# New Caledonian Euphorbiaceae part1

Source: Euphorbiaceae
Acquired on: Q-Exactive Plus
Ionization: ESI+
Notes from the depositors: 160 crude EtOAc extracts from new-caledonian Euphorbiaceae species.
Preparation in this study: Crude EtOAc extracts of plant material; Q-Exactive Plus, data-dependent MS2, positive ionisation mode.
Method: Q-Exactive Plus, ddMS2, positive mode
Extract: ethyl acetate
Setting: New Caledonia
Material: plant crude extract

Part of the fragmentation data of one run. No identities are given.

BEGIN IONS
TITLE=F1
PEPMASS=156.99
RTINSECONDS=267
72.9376 4
74.9380 30
78.9975 5
92.9484 10
97.0078 11
106.9921 27
110.0714 3
113.9640 3
115.9642 100
125.0025 34
126.9554 5
133.9745 19
END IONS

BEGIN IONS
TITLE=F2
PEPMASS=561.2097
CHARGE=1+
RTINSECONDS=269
343.1151 50
371.1100 3
392.0848 4
529.1829 100
530.1863 12
END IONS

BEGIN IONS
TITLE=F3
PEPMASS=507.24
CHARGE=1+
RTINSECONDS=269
311.0547 100
312.0578 11
367.1175 11
END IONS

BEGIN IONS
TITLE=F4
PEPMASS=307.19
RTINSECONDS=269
55.0549 15
57.0342 24
67.0548 14
79.0547 11
81.0703 23
83.0496 67
91.0546 11
93.0701 17
95.0858 12
105.0703 12
107.0493 14
107.0857 13
111.0443 100
119.0855 14
131.0855 11
133.1012 10
135.0802 11
147.0803 12
END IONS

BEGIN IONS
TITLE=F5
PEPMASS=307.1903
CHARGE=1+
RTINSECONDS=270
55.0549 20
57.0342 24
67.0548 26
79.0547 27
81.0704 50
83.0496 81
91.0546 23
93.0702 27
95.0858 22
105.0702 22
107.0494 34
107.0858 28
109.0286 28
111.0443 100
119.0856 21
133.1011 21
135.0804 36
161.0959 21
END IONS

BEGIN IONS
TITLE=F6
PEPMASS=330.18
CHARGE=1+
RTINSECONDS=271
55.0186 5
64.0943 68
98.9846 10
119.0106 30
134.0339 7
138.1217 5
248.1010 45
249.1053 10
296.1941 7
299.1007 6
330.1750 100
END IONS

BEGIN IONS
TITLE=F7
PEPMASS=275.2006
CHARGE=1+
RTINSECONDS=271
67.0550 30
79.0548 29
81.0704 42
91.0547 43
93.0703 40
95.0859 33
105.0701 77
107.0858 35
109.1011 23
119.0857 81
121.1016 25
131.0853 30
133.1012 96
145.1010 31
147.1167 65
159.1166 47
163.1116 22
275.2006 100
END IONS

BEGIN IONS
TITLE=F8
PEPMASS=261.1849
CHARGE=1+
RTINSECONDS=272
67.0548 37
69.0704 29
79.0547 52
81.0702 45
91.0547 48
93.0702 49
95.0856 42
105.0702 78
107.0495 86
107.0855 54
109.1015 29
119.0856 100
133.1013 88
135.0804 92
145.1010 37
147.1168 41
159.1167 36
261.1850 68
END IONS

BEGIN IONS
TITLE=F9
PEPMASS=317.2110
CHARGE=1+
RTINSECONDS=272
60.0450 17
81.0703 16
91.0545 17
107.0857 17
109.1014 21
117.0701 15
131.0854 23
133.1011 18
145.1012 15
161.0596 37
171.1164 15
173.1323 23
175.0751 21
177.0909 30
205.1218 14
213.1635 60
231.1379 52
259.1689 100
END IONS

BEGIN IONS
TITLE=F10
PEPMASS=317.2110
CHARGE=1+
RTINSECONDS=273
81.0703 20
91.0545 19
99.0807 17
107.0856 19
109.1013 22
117.0698 17
131.0854 24
133.1010 16
161.0595 32
173.1322 23
175.0750 25
177.0908 30
203.1061 16
213.1635 65
214.1669 17
231.1377 51
259.1689 100
260.1722 28
END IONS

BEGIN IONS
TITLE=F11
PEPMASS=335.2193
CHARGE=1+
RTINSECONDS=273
81.9248 5
95.0858 6
198.9956 5
267.0442 5
335.2188 100
END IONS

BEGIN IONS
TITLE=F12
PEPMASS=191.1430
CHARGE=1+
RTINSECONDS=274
71.0497 41
85.0652 19
93.0701 19
95.0858 18
105.0702 34
105.9632 20
107.0858 100
109.1014 85
121.1013 72
123.0805 20
131.0855 51
133.1010 69
135.0804 29
147.1169 36
149.0963 18
149.1321 28
173.1324 66
191.1430 89
END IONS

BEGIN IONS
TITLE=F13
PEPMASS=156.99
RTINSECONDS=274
72.9376 3
74.9380 33
78.9974 5
92.9484 9
97.0079 12
106.9921 29
110.0715 3
113.9637 4
115.9642 100
125.0025 40
126.9553 4
133.9746 20
END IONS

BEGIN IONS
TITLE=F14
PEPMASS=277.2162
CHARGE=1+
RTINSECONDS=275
55.0548 26
67.0548 48
69.0704 37
79.0547 41
81.0703 60
83.0858 25
91.0546 21
93.0701 100
95.0858 75
105.0699 26
107.0857 75
109.1015 30
119.0854 31
121.1011 55
133.1007 24
135.1166 66
149.1323 31
277.2152 47
END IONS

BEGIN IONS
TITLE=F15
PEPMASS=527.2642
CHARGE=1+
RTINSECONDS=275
123.0439 4
137.0595 20
147.0441 3
177.0178 17
195.0286 63
231.0648 4
233.0804 63
249.0747 19
251.0907 11
267.0859 4
297.0753 20
301.0703 3
313.0703 100
314.0729 10
369.1338 21
END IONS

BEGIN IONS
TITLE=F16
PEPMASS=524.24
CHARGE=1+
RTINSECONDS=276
69.0704 4
121.0285 100
122.0316 11
177.0182 4
195.0290 12
207.0284 12
207.1012 6
231.0648 7
233.0803 5
245.0813 4
263.0897 8
281.0438 12
283.0601 5
299.0548 5
311.0539 12
327.0490 10
337.1077 4
365.1010 7
END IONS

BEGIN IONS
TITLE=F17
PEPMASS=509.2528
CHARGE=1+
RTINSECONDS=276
121.0285 7
121.0649 6
137.0598 5
147.0438 6
177.0175 10
195.0287 30
231.0650 54
233.0798 13
249.0756 100
250.0790 7
267.0859 13
297.0758 38
313.0702 14
351.1237 6
369.1325 30
371.1841 6
END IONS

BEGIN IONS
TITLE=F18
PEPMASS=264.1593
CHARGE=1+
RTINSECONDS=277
57.0705 15
93.0338 5
95.0494 20
111.0443 10
123.0441 100
124.0475 3
149.0232 25
166.0497 95
167.0520 4
264.1588 14
END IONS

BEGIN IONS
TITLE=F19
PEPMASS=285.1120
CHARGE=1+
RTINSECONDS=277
145.0645 5
147.0435 13
179.0853 98
180.0890 8
181.1014 5
183.0803 4
201.0545 4
207.0803 23
209.0954 19
210.0674 18
212.0837 18
225.0907 23
233.9001 12
237.0908 8
238.8777 10
240.0780 33
243.1012 14
285.1118 100
END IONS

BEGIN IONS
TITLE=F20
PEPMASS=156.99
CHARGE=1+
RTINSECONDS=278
72.9376 4
74.9380 32
78.9974 5
92.9485 10
97.0079 11
106.9921 25
110.0716 3
115.9642 100
125.0025 35
126.9554 4
133.9745 20
END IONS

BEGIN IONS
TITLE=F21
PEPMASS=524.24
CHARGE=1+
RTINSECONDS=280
69.0704 6
121.0285 100
122.0320 10
177.0182 5
195.0288 14
207.0286 13
207.1016 6
231.0654 6
249.0758 7
263.0910 8
281.0440 12
299.0540 6
311.0549 27
312.0573 7
365.1017 11
366.1037 7
383.1125 14
384.1153 6
END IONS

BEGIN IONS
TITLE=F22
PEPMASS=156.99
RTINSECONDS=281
74.9380 32
78.9975 4
92.9484 11
97.0079 11
106.9922 23
115.9642 100
125.0026 29
126.9554 4
133.9746 19
END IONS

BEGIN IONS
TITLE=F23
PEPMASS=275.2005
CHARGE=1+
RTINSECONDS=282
55.0549 25
67.0547 22
69.0704 28
81.0703 41
91.0546 39
93.0702 36
95.0857 40
105.0701 70
107.0859 37
119.0856 63
121.1013 27
131.0854 27
133.1011 100
145.1008 39
147.1167 69
159.1167 23
173.1322 26
275.2001 76
END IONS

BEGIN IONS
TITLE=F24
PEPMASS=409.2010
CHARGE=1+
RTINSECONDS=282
69.0704 26
137.0595 23
187.0754 18
195.0803 17
213.0909 27
223.0753 20
225.0909 28
239.0704 21
241.0857 57
251.0698 19
253.0858 46
256.0724 21
257.0442 14
269.0806 100
271.0957 30
285.0393 44
309.1116 18
335.1276 15
END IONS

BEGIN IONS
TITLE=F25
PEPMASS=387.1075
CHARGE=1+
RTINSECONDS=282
121.0285 100
122.0317 3
181.0133 7
199.0236 14
218.9921 3
237.0032 12
257.0438 7
285.0392 49
313.0340 21
341.1014 4
369.0968 6
END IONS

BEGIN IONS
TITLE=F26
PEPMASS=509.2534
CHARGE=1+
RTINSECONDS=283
107.0492 10
121.0285 11
123.1172 15
137.0598 23
147.0439 7
177.0179 29
195.0288 100
231.0650 61
233.0807 65
249.0756 77
251.0909 11
267.0870 10
295.0606 9
297.0760 49
313.0704 71
317.1382 26
351.1233 11
369.1329 29
END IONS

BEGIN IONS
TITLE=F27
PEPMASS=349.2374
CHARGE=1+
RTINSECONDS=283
57.0342 43
67.0548 59
69.0705 70
81.0704 94
91.0544 42
93.0703 82
95.0859 75
105.0702 90
107.0858 64
109.0650 44
119.0855 64
121.0650 45
131.0856 61
133.1011 97
145.1011 66
147.1167 80
159.1169 52
275.2004 100
END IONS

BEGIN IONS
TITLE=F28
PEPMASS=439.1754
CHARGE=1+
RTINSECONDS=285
121.0285 59
122.0315 3
165.0182 9
183.0288 5
221.0074 4
269.0440 14
271.0602 5
287.0543 4
297.0392 13
299.0547 100
300.0582 8
END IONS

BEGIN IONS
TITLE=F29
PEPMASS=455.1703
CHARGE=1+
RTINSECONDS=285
63.9132 14
69.0705 3
121.0285 100
122.0317 5
123.1170 4
181.0132 6
199.0237 12
237.0023 6
285.0383 8
287.0549 5
299.0545 5
313.0340 6
315.0507 7
323.1276 4
365.1373 7
383.1496 3
END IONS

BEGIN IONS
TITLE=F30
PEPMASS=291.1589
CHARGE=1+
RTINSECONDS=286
55.0548 6
67.0547 6
69.0704 11
79.0547 6
81.0703 13
83.0859 6
93.0703 5
95.0858 10
107.0857 6
109.1012 17
119.0855 6
123.0440 29
123.1171 9
147.0806 5
151.0389 100
171.0805 6
189.0913 7
217.0858 6
END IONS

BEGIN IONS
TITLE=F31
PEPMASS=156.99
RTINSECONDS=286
74.9380 31
78.9975 4
92.9484 10
97.0079 9
106.9921 21
115.9641 100
125.0025 28
133.9745 19
END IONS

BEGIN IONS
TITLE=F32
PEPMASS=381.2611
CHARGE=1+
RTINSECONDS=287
68.9224 6
82.8865 7
82.9082 7
89.8625 8
114.0916 12
165.0181 9
189.0187 10
189.0751 7
243.0663 9
250.8260 7
261.0747 17
325.0364 11
381.2608 100
END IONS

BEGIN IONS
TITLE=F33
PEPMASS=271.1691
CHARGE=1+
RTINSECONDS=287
93.0702 30
105.0702 22
107.0858 26
109.0650 70
113.9639 22
135.0803 46
143.0853 29
145.1010 28
149.0959 20
167.0854 31
169.1012 34
171.1168 74
180.0933 20
195.0803 58
195.1168 86
211.1479 39
213.1273 100
271.1687 26
END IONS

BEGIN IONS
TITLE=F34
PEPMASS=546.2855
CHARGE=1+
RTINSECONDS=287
189.0906 6
217.0851 8
266.1172 23
284.1279 100
285.1315 9
347.1272 13
389.1383 6
END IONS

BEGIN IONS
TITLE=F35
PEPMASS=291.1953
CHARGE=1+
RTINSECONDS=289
55.0548 19
57.0705 16
67.0548 23
69.0704 21
79.0547 20
81.0703 33
93.0701 23
95.0860 24
105.0700 17
107.0493 36
107.0857 18
109.1013 32
111.0805 17
119.0856 17
123.0441 27
151.0388 100
163.1118 19
291.1931 26
END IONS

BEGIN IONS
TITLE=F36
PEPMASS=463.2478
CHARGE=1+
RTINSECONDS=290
64.0333 18
69.0705 43
81.0704 25
109.0650 17
109.1014 17
119.0856 18
123.1170 21
147.0439 26
187.0753 18
189.0909 34
201.0904 15
253.0856 16
277.1222 25
281.0808 20
295.0964 29
305.1169 25
323.1276 100
324.1318 15
END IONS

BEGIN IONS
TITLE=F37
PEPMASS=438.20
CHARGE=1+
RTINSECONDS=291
69.0705 3
109.1015 1
121.0285 1
153.0184 4
203.0334 2
299.0548 28
300.0580 4
303.1201 11
304.1239 4
315.0508 5
438.1967 100
END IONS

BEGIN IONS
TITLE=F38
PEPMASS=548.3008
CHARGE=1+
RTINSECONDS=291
163.0389 16
185.0598 11
212.0704 18
213.0548 27
230.0810 52
231.0846 10
286.1436 100
287.1470 30
293.0806 32
294.0841 10
307.0962 13
335.0913 43
336.0948 17
337.1068 13
457.2003 20
458.2034 11
475.2116 36
476.2138 21
END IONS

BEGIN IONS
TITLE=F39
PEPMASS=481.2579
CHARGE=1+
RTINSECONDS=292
69.0705 30
81.0704 17
121.1014 17
123.1170 15
147.0439 27
187.0759 16
189.0912 38
201.0907 18
253.0862 25
257.0809 19
269.0807 100
271.0968 30
305.1165 16
309.1119 24
323.1278 97
335.1276 17
391.1912 31
409.2005 30
END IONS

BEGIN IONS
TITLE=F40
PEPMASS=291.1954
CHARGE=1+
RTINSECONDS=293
55.0550 15
67.0549 17
69.0705 20
79.0548 13
81.0704 26
93.0704 16
95.0495 56
95.0859 19
107.0494 16
109.1015 23
119.0857 14
123.0442 27
131.0856 13
145.1011 14
147.0803 13
151.0390 100
161.0961 13
163.1116 27
END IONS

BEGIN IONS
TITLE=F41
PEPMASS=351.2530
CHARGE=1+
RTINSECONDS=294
67.0548 34
79.0547 35
81.0704 52
91.0546 28
93.0702 70
95.0859 44
105.0701 44
107.0858 55
119.0856 59
121.1013 57
133.1012 71
135.1168 63
145.1010 31
147.1167 83
149.1324 38
159.1169 31
161.1324 49
259.2054 100
END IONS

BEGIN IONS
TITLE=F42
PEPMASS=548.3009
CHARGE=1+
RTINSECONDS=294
63.8869 33
69.0707 10
185.0603 9
212.0717 15
213.0556 23
230.0817 74
281.0813 8
286.1441 100
287.1469 9
293.0820 31
307.0967 14
323.0927 8
335.0907 38
337.1069 11
415.1906 9
433.2024 13
457.2024 23
475.2119 41
END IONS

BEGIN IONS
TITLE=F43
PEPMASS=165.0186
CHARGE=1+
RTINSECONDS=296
55.0187 6
72.9380 17
79.0186 5
81.0343 7
90.9484 8
92.9977 5
95.0860 4
97.0289 4
99.0082 4
113.9642 63
115.9646 100
116.9724 25
131.9745 16
133.9752 14
135.0443 5
137.0236 10
142.9673 24
165.0186 99
END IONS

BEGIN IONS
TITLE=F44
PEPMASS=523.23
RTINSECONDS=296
107.0498 4
109.1017 8
121.0288 17
183.0296 6
249.0768 7
299.0551 11
311.0551 100
312.0588 8
315.0505 14
323.0556 10
327.0507 27
329.0656 4
365.1024 51
366.1051 4
383.1131 71
384.1165 8
449.1584 8
467.1664 4
END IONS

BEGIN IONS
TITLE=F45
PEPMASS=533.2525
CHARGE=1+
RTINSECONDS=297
255.0632 12
319.0583 28
320.0621 2
339.1216 4
357.1321 24
358.1348 1
375.1210 46
376.1259 4
395.1833 4
413.1943 2
477.1901 10
478.1935 2
515.2374 2
533.2520 100
END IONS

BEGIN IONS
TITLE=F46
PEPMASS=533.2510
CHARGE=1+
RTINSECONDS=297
108.9341 2
121.0285 3
255.0631 15
273.0712 3
319.0573 38
320.0592 12
339.1192 8
340.1215 2
357.0565 4
357.1301 26
358.1322 9
375.1206 49
376.1246 20
395.1820 3
413.1943 2
477.1878 11
478.1908 4
533.2501 100
END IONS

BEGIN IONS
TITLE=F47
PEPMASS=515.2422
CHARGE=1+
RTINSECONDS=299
255.0638 35
273.0742 3
319.0588 100
320.0620 9
339.1207 3
375.1217 97
376.1257 10
459.1769 6
515.2422 43
END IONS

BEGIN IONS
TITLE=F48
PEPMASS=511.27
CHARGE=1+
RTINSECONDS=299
107.0498 17
107.0861 3
121.0291 8
121.0656 25
147.0441 7
177.0187 21
195.0294 69
196.0334 4
231.0665 10
232.0691 9
233.0818 68
234.0856 4
249.0765 15
250.0797 15
251.0928 14
297.0766 100
298.0801 14
353.1389 8
END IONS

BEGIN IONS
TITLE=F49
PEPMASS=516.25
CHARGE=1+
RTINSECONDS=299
63.9103 11
255.0637 38
256.0667 7
319.0587 98
320.0624 26
375.1215 100
376.1251 35
459.1798 6
516.2467 22
END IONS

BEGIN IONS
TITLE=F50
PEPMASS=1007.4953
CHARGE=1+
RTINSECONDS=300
255.0634 13
319.0584 40
375.1213 100
376.1249 9
515.2419 29
516.2462 4
END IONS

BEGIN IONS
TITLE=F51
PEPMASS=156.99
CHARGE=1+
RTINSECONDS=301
74.9380 31
92.9483 10
97.0078 7
106.9921 17
115.9641 100
125.0025 23
133.9745 22
END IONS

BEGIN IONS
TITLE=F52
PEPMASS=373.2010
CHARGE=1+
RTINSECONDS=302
69.0704 19
109.1013 13
123.1168 44
135.1165 14
165.0183 19
177.0181 18
181.0126 18
183.0282 12
195.0287 36
199.0238 24
217.0488 12
233.0807 100
243.0651 14
251.0907 12
269.2668 23
271.0599 23
299.1274 58
317.1383 16
END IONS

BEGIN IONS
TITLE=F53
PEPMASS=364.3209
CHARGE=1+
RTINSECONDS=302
88.0760 9
91.0545 100
102.0916 5
118.0862 5
189.0180 13
207.0286 8
242.2475 13
254.2473 3
256.2630 52
257.2662 3
272.2579 32
364.3204 27
END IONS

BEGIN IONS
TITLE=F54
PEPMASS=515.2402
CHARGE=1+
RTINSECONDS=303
255.0621 34
256.0655 4
273.0732 4
319.0572 95
320.0605 10
375.1198 100
376.1250 14
515.2426 12
END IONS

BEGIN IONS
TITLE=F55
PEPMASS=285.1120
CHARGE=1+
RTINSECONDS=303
147.0437 10
155.0854 7
165.0180 20
179.0854 86
181.1011 8
183.0286 9
207.0800 23
209.0958 18
210.0672 23
211.0744 7
212.0832 17
224.0820 6
225.0906 26
233.8990 8
237.0904 8
240.0779 41
243.1017 14
285.1117 100
END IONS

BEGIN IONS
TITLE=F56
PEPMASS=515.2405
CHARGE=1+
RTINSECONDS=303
255.0626 35
256.0651 10
319.0573 100
320.0606 26
375.1198 93
376.1236 35
377.1259 3
515.2383 3
END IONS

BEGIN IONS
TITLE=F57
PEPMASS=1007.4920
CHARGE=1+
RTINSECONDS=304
255.0625 12
319.0573 40
320.0612 3
375.1200 100
376.1235 9
515.2402 19
END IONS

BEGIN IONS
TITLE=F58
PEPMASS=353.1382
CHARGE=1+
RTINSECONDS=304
67.0548 7
81.0704 10
93.0702 5
95.0859 9
107.0494 7
107.0857 4
109.1014 5
121.0649 22
121.1014 5
135.1167 3
177.0181 35
195.0288 100
196.0322 4
203.0335 4
233.0807 45
251.0912 10
297.0757 19
END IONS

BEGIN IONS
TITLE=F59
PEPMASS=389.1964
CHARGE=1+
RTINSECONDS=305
81.0703 11
93.0702 7
109.1015 7
177.0179 32
195.0286 58
217.0493 31
231.0653 18
233.0806 100
234.0822 7
235.0598 11
249.0755 12
251.0911 17
257.0808 8
273.1114 13
289.1435 7
297.1117 6
315.1229 12
357.2041 6
END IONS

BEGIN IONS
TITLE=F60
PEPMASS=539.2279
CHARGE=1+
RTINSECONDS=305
121.0286 22
311.0546 9
315.0501 8
323.0532 4
379.1176 100
380.1207 11
END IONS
